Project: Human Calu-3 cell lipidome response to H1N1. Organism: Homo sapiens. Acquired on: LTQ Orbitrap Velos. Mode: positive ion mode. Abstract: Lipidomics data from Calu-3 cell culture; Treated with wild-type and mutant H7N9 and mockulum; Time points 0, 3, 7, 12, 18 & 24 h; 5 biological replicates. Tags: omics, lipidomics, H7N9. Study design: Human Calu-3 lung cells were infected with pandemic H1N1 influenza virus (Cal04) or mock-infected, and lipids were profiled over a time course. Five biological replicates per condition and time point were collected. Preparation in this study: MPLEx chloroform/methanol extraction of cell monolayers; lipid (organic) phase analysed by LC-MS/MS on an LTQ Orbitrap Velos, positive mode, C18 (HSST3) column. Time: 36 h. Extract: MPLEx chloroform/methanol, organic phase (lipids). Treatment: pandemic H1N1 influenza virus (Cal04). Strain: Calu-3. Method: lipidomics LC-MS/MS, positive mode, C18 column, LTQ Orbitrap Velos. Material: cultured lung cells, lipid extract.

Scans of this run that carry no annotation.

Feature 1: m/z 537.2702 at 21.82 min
Product m/z:
193.0985; 115.0528; 105.0323; 117.0685; 217.0981; 295.1444; 91.0532; 167.0834; 219.1136; 191.0829; 184.0712; 205.0984; 300.0579; 282.0475; 149.0430; 299.0579; 281.0470; 181.0991; 129.0682; 178.0751; 173.0786
RA:
999; 141; 133; 89; 82; 76; 75; 60; 39; 38; 27; 22; 22; 22; 21; 21; 18; 17; 16; 12; 11

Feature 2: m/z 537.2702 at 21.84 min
Product m/z:
399.1766; 295.0782; 520.2039; 193.0164; 519.2632; 313.1522; 417.2803; 297.1774; 321.1571; 504.1010; 167.0236; 217.0379; 365.1778; 282.0105; 311.1228; 223.0657; 219.1057; 309.1531; 281.0262; 207.1548; 184.0435; 415.1436; 364.3234; 501.3044; 459.2617; 477.3102; 400.1373; 191.1009; 479.4059; 269.1566
RA:
999; 416; 297; 187; 173; 173; 171; 143; 123; 84; 63; 46; 43; 37; 37; 32; 32; 31; 29; 29; 26; 24; 24; 19; 18; 17; 15; 14; 11; 10

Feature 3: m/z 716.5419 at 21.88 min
Product m/z:
133.0841; 177.1094; 117.0894; 184.0706; 97.0999; 131.0684; 111.1152; 221.1354; 175.0936; 135.0998; 285.2733; 125.1307; 99.1154; 241.2491; 113.1307; 127.1463; 197.2232; 161.1152; 265.1607; 329.2986
RA:
999; 275; 147; 63; 62; 56; 39; 33; 28; 24; 22; 18; 16; 16; 16; 16; 14; 12; 12; 10

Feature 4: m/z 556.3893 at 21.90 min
Product m/z:
104.1057; 556.3896; 184.0707; 283.2593; 229.1401; 124.9981
RA:
999; 505; 214; 34; 26; 11

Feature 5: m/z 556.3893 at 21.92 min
Product m/z:
539.4825; 415.3465; 283.3301; 538.3804; 229.1239; 497.3857; 469.3883; 548.0081; 255.2339; 371.1790; 409.3290; 513.3309; 547.3866; 496.3922; 471.3174; 493.3996; 227.2715; 521.2891; 498.4283; 184.0434; 269.2557; 511.4064; 451.4097; 480.4169; 512.7145; 483.2561; 514.2973; 453.4158; 426.4800; 299.1422; 395.3588; 356.2788; 479.3393; 464.4132; 495.3689; 500.7066
RA:
999; 589; 564; 518; 460; 291; 250; 173; 167; 166; 141; 141; 139; 132; 129; 97; 93; 87; 81; 78; 73; 68; 68; 67; 63; 63; 62; 57; 54; 52; 46; 46; 44; 42; 42; 42

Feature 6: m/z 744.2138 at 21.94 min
Product m/z:
717.2433; 726.3831; 659.1578; 184.0495; 727.3447; 641.2360; 603.4927; 725.4788; 399.1884; 686.3975; 684.4337; 504.4779; 700.5632; 482.2850; 599.5035; 642.2186; 685.4424; 604.1176; 712.5348; 699.6213; 311.2010; 708.4684; 583.5016; 727.9955; 645.8669; 393.3106; 227.1064; 709.4429; 683.3599; 327.8036; 523.3550; 669.3188; 655.5380; 489.2931; 516.2649; 555.3001
RA:
999; 298; 255; 213; 178; 174; 156; 151; 145; 141; 137; 114; 108; 72; 63; 50; 49; 48; 46; 45; 43; 42; 41; 39; 38; 37; 37; 37; 35; 35; 34; 34; 33; 30; 29; 29

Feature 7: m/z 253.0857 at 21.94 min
Product m/z:
168.9816; 108.9252; 116.9664; 195.0330; 229.9201; 192.9993; 150.9534; 95.0844; 132.9607; 109.0997; 211.0272; 235.2009; 123.1153; 126.9354; 196.1678; 239.9158; 137.1307; 235.1652; 98.9838; 235.1252; 97.0999; 217.1924; 235.1102; 149.1317; 195.0971; 150.9707; 213.7623; 123.0791; 109.0427; 108.8738; 109.9293
RA:
999; 496; 350; 334; 268; 192; 187; 173; 162; 135; 122; 111; 99; 78; 62; 61; 56; 54; 51; 51; 50; 46; 44; 43; 39; 38; 38; 35; 35; 31; 27

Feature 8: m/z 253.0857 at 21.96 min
Product m/z:
235.1516; 195.0124; 211.0442; 193.0450; 217.2571; 175.2168; 197.1939; 169.0250; 207.2075; 177.2269; 139.0782; 225.2114; 109.1325; 183.1495; 137.1386; 153.1915; 151.1559; 123.1031; 195.9016; 155.1127; 115.0046; 209.1566; 210.0441; 180.2231; 125.1476; 234.1825; 171.1864
RA:
999; 721; 515; 273; 241; 105; 90; 81; 70; 59; 57; 56; 56; 46; 37; 35; 33; 33; 28; 28; 26; 22; 15; 14; 13; 13; 13

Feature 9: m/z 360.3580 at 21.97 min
Product m/z:
119.0840; 360.3577; 240.2650; 136.1102; 91.0531; 268.2960; 242.2806; 117.0684
RA:
999; 626; 261; 131; 81; 54; 30; 10

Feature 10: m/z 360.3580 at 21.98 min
Product m/z:
240.2570; 119.0706; 342.3816; 136.1549; 343.3806; 300.9530; 325.1971
RA:
999; 519; 101; 71; 51; 24; 21

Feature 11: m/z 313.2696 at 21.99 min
Product m/z:
313.2702; 105.0320; 183.0987; 111.0425; 193.0977; 129.0526; 255.8854; 95.0843; 91.0531; 109.0999; 257.2441; 295.2013; 97.0999; 271.1622; 101.0589; 123.1153; 209.0941; 120.0166; 117.0687; 127.1584; 108.9234; 104.0077; 144.0599; 140.0660; 117.9247; 300.9461; 145.0935; 118.8351; 134.0861
RA:
999; 293; 226; 219; 216; 200; 183; 140; 124; 101; 87; 87; 80; 79; 63; 61; 41; 39; 39; 39; 37; 36; 34; 34; 33; 33; 32; 31; 31

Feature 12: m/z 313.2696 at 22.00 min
Product m/z:
295.1062; 205.1034; 85.0814; 211.2542; 253.2051; 283.3116; 229.1807; 268.1897; 267.2657; 281.3441; 183.1174; 239.1548; 193.1507; 271.1815; 197.1053; 149.1168; 235.1730; 254.0963; 169.1914; 217.1065; 237.2014; 83.1158; 128.9822; 255.1382; 201.1307; 91.0895; 187.0834; 141.0590; 138.0510; 191.1692; 213.0457; 272.0195; 139.1601; 241.1679; 123.0185; 173.0864
RA:
999; 692; 601; 400; 271; 260; 229; 193; 177; 170; 170; 162; 130; 119; 105; 96; 83; 81; 78; 77; 76; 76; 70; 67; 65; 65; 54; 51; 50; 44; 42; 38; 37; 35; 33; 32

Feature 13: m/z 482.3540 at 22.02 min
Product m/z:
104.1057; 482.3533; 184.0707; 124.9982; 421.2029; 167.9773
RA:
999; 417; 162; 33; 26; 15

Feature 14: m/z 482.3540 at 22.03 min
Product m/z:
104.0621; 421.2124; 465.4671; 464.4253; 423.4098; 422.2150; 167.9509; 183.9822; 473.9349; 426.2158; 405.4066
RA:
999; 327; 109; 41; 29; 26; 25; 21; 14; 11; 10

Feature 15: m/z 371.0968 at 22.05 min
Product m/z:
195.0331; 355.0649; 285.0056; 116.9664; 329.0026; 310.9924; 266.9951; 268.9462; 353.0392; 159.0128; 282.2751; 268.9717; 192.8944; 299.0580; 281.0468; 161.0281; 294.9964; 339.0339; 252.9514; 118.9822; 149.0426; 129.0531; 328.0775
RA:
999; 631; 487; 144; 104; 91; 83; 73; 44; 28; 25; 25; 23; 19; 18; 18; 17; 16; 16; 15; 13; 12; 12

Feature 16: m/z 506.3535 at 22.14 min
Product m/z:
506.3530; 104.1057; 240.0960; 184.0706; 181.0234; 365.3001; 124.9981; 447.2688; 109.0999
RA:
999; 290; 118; 107; 75; 31; 30; 21; 5

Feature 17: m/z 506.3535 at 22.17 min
Product m/z:
365.2982; 488.3535; 240.0206; 489.4164; 180.9773; 104.1335; 447.2679; 184.0704; 446.2980; 498.1030; 445.3255; 490.2004; 199.0183; 124.9591; 448.1055; 461.4042; 463.3402; 442.8272
RA:
999; 349; 218; 132; 97; 85; 81; 65; 47; 37; 30; 30; 30; 29; 24; 23; 19; 16

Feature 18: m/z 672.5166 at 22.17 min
Product m/z:
133.0840; 177.1094; 117.0894; 97.0999; 131.0685; 111.1153; 221.1350; 489.3474; 285.2748; 175.0939; 135.0997; 241.2488; 99.1154; 113.1311; 125.1305; 127.1464; 197.2237; 161.1144; 329.3003; 141.1618
RA:
999; 271; 120; 62; 43; 40; 33; 32; 26; 24; 20; 18; 15; 15; 14; 13; 12; 11; 10; 10

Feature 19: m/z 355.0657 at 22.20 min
Product m/z:
266.9687; 337.1215; 175.1231; 103.0709; 339.1273; 285.0177; 263.2747; 267.9666; 319.2082; 269.0292; 245.1910; 309.2926; 281.1308
RA:
999; 165; 68; 52; 45; 43; 41; 28; 25; 18; 16; 13; 10

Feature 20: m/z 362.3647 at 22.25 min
Product m/z:
362.3642; 120.0872; 119.0840; 241.2685; 121.0906; 242.2716; 240.2650; 243.2842; 244.2874
RA:
999; 190; 179; 57; 45; 43; 17; 11; 6

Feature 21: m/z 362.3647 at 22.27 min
Product m/z:
241.2298; 242.2412; 120.1078; 119.0217; 345.2281; 344.2614; 244.2602; 243.2237; 240.2257; 121.0755; 301.9250; 250.1257; 277.2815; 353.7551; 317.7060; 193.2472
RA:
999; 906; 634; 634; 325; 322; 202; 184; 153; 121; 64; 56; 55; 53; 47; 42

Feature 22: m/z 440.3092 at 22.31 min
Product m/z:
268.2873; 266.2804; 286.2974; 267.2838; 422.2873; 284.2907; 366.2624; 285.2941; 128.0688; 365.2593; 155.0083; 364.2556; 420.2833; 111.0425; 98.9831
RA:
999; 716; 426; 380; 328; 224; 172; 152; 43; 40; 26; 24; 17; 16; 10

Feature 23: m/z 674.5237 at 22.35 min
Product m/z:
128.0688; 210.1456; 133.0841; 134.0874; 177.1094; 547.0479; 100.0744; 184.0705; 90.0619; 178.1128; 117.0894; 182.1512; 135.0885; 615.3527; 100.1107; 179.1141; 285.2740; 286.2777; 111.1153; 118.0928; 131.0685; 221.1357; 657.4985; 97.1000; 461.2805; 91.0628; 222.1395; 287.2829; 175.0948; 491.3575; 241.2498; 575.0395; 125.1302; 242.2524; 504.3372; 99.1156
RA:
999; 977; 810; 245; 236; 152; 140; 132; 128; 93; 85; 73; 61; 61; 59; 40; 35; 33; 33; 33; 33; 31; 31; 30; 26; 26; 25; 22; 22; 20; 20; 18; 17; 17; 16; 15

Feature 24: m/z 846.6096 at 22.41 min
Product m/z:
661.6528; 684.3137; 828.4480; 748.5225; 761.3916; 759.7578; 829.4272; 812.9174; 802.5638; 823.7670; 584.3529; 562.2640; 687.4039; 679.5718; 787.4570; 295.1067; 788.6141; 772.3450; 726.6323; 785.2566; 662.5846; 669.4575; 649.1422; 731.5131; 830.4025; 664.8641; 564.1771; 271.2543; 547.2498; 811.6910; 545.3976; 470.3558; 786.3942; 534.0597; 257.7426; 685.5460
RA:
999; 178; 123; 94; 81; 73; 64; 53; 50; 46; 46; 44; 44; 41; 40; 40; 39; 38; 37; 36; 36; 33; 33; 32; 31; 30; 30; 29; 29; 29; 28; 28; 28; 28; 28; 28

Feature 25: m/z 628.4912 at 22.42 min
Product m/z:
133.0840; 177.1095; 117.0893; 97.1000; 131.0683; 111.1151; 221.1348; 285.2747; 197.2233; 99.1155; 135.0995; 415.2506; 125.1312; 141.1609; 241.2498; 175.0931; 525.2177; 452.9620
RA:
999; 265; 101; 49; 43; 40; 33; 23; 16; 15; 15; 15; 13; 12; 12; 12; 11; 10

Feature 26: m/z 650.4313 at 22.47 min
Product m/z:
183.9882; 650.4294; 633.4958; 530.3593; 632.4109; 307.2149; 394.1303; 606.4189; 547.2739; 412.2141; 589.3509; 638.4598; 215.0392; 605.4460; 594.4186; 303.1984; 504.2597
RA:
999; 159; 105; 104; 30; 24; 17; 16; 16; 15; 15; 15; 14; 14; 13; 12; 10

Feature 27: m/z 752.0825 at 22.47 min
Product m/z:
143.0681; 115.0738; 171.0625; 184.0705; 663.3830; 133.0837; 104.1052; 653.4697; 647.0316; 543.5961; 286.7214; 177.1095; 411.7798; 334.8756; 331.9867; 156.1264; 359.2476; 143.9852; 151.0822; 127.8693; 521.3010
RA:
999; 457; 257; 192; 93; 58; 53; 48; 42; 34; 33; 32; 31; 31; 29; 29; 28; 28; 27; 24; 24

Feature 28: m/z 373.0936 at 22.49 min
Product m/z:
283.2591; 284.2624; 357.0628; 287.0011; 246.9590; 187.0934
RA:
999; 945; 39; 21; 15; 14

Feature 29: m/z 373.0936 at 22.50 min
Product m/z:
283.2488; 284.2271; 357.0468; 355.2227
RA:
999; 350; 203; 15

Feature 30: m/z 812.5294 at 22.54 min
Product m/z:
725.5927; 208.0109; 605.6895; 627.6064; 714.6226; 727.5493; 795.6852; 753.6040; 530.4539; 752.6644; 776.3730; 794.4222; 548.3666; 774.2660; 611.5365; 751.6967; 570.6007; 671.4805; 227.1181; 454.6783; 711.7090; 738.4551; 594.1974; 327.2981; 709.3953; 754.3905; 184.1917; 769.5326; 645.4666; 705.3353; 622.4484; 580.8313; 726.3802; 306.0366; 804.6501; 722.9001
RA:
999; 947; 831; 726; 646; 167; 105; 93; 91; 84; 80; 80; 50; 46; 46; 43; 43; 40; 39; 39; 36; 33; 31; 30; 29; 29; 28; 28; 27; 26; 25; 24; 24; 24; 23; 22

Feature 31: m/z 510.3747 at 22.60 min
Product m/z:
104.1057; 510.3755; 105.1089; 184.0705; 338.3008; 106.1092; 185.0740; 124.9981; 186.0747; 155.0077; 133.0838
RA:
999; 875; 323; 187; 93; 40; 40; 29; 29; 11; 10

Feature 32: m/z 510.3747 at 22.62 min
Product m/z:
338.3247; 492.3659; 493.3625; 501.9796; 104.0912; 105.1191; 478.5516; 423.2825; 475.5013; 184.0221; 449.5273; 452.2912; 504.4625; 451.2729; 447.3591; 323.2367; 454.3278; 425.1666; 501.2379; 446.3568; 153.0893; 450.2578; 377.3140; 468.2777; 325.2721; 455.1464; 466.3822; 415.2584; 356.3075; 428.2513; 480.3562; 316.0973; 483.5355; 457.1806; 219.2384; 369.3475
RA:
999; 953; 722; 176; 137; 136; 131; 126; 126; 124; 119; 117; 113; 104; 93; 79; 61; 61; 60; 59; 56; 55; 53; 49; 49; 47; 47; 46; 46; 46; 46; 42; 42; 42; 40; 39

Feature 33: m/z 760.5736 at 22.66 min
Product m/z:
184.0403; 743.6251; 575.4666; 505.2242; 547.3887; 742.5813; 675.3185; 281.0717; 729.5513; 606.7418; 702.6931; 431.3061; 429.2117; 676.2983; 503.4599; 504.3469; 700.6552; 430.3484; 530.4473; 725.2794; 506.1942; 283.1334; 282.1127; 732.6707; 716.5358; 730.4757; 704.0902; 342.2261; 519.8634; 751.1027; 555.5864; 741.9103; 339.3759; 598.8380; 353.3082; 343.0782
RA:
999; 297; 139; 115; 109; 73; 70; 70; 68; 68; 63; 62; 52; 49; 48; 45; 44; 42; 40; 37; 33; 32; 31; 31; 29; 28; 27; 26; 26; 23; 23; 23; 23; 21; 20; 20

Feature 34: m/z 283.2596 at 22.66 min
Product m/z:
283.2589; 200.1978; 95.0844; 109.0997; 123.1152; 121.0994; 265.2534; 97.0998; 253.2680; 135.1147; 133.0839; 264.2647; 252.2649; 111.1152; 247.2390
RA:
999; 21; 17; 14; 10; 10; 9; 9; 8; 8; 8; 7; 6; 6; 6

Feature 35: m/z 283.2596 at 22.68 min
Product m/z:
265.2254; 247.2785; 283.2592; 266.2133; 177.2076; 237.2407; 248.2484; 133.0906; 213.1843; 185.1388; 155.1527; 173.1284; 239.1508; 209.1323; 267.1477; 97.1161; 163.1218; 241.2101; 227.2006; 249.1806; 95.1085; 207.2546; 149.0688; 139.1081; 183.1559; 153.1452; 171.0662; 264.3337; 93.0860; 255.3165; 115.0343; 129.0970
RA:
999; 290; 187; 174; 113; 90; 77; 40; 37; 34; 30; 29; 29; 28; 27; 26; 25; 25; 23; 22; 21; 21; 16; 16; 15; 15; 14; 12; 12; 11; 11; 11

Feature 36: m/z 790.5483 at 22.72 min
Product m/z:
605.5515; 732.4730; 790.5544; 591.2841; 772.5876; 773.6825; 184.0431; 756.4512; 530.4850; 731.4700; 693.4442; 754.2721; 588.4073; 705.0238; 606.5985; 747.4839; 760.0316; 692.7585; 702.5688; 658.4392; 758.3916; 762.8979; 729.4830; 718.2618; 550.3416; 727.6049; 562.2103; 582.4614; 782.1819; 703.5430; 553.5587
RA:
999; 224; 194; 83; 74; 59; 26; 23; 22; 22; 21; 21; 17; 15; 15; 14; 14; 14; 14; 13; 13; 13; 13; 12; 11; 11; 11; 11; 11; 10; 10

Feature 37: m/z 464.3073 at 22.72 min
Product m/z:
292.2957; 310.3060; 446.2964; 464.3058; 390.2717; 155.0083; 95.0843; 98.9829; 142.0242; 109.0998
RA:
999; 444; 163; 149; 129; 41; 18; 15; 14; 14

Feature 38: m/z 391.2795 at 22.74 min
Product m/z:
279.0887; 148.9358; 113.1252; 261.1199; 166.9891; 373.2320; 251.0820; 260.2485; 331.0147; 374.2411; 333.1419; 349.1430
RA:
999; 790; 257; 223; 210; 111; 43; 30; 20; 19; 13; 10

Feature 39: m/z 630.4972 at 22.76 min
Product m/z:
133.0841; 134.0873; 90.0617; 177.1088; 184.0704; 117.0895; 97.1003; 104.1050; 135.0892; 370.8749; 524.2787; 146.9817; 373.3446; 367.2411; 480.8735; 295.7455; 252.0491
RA:
999; 373; 312; 181; 127; 112; 103; 95; 77; 69; 69; 61; 54; 51; 50; 48; 48

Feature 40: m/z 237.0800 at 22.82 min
Product m/z:
195.0333; 116.9665; 237.0802; 134.9768; 152.9871
RA:
999; 534; 131; 84; 21
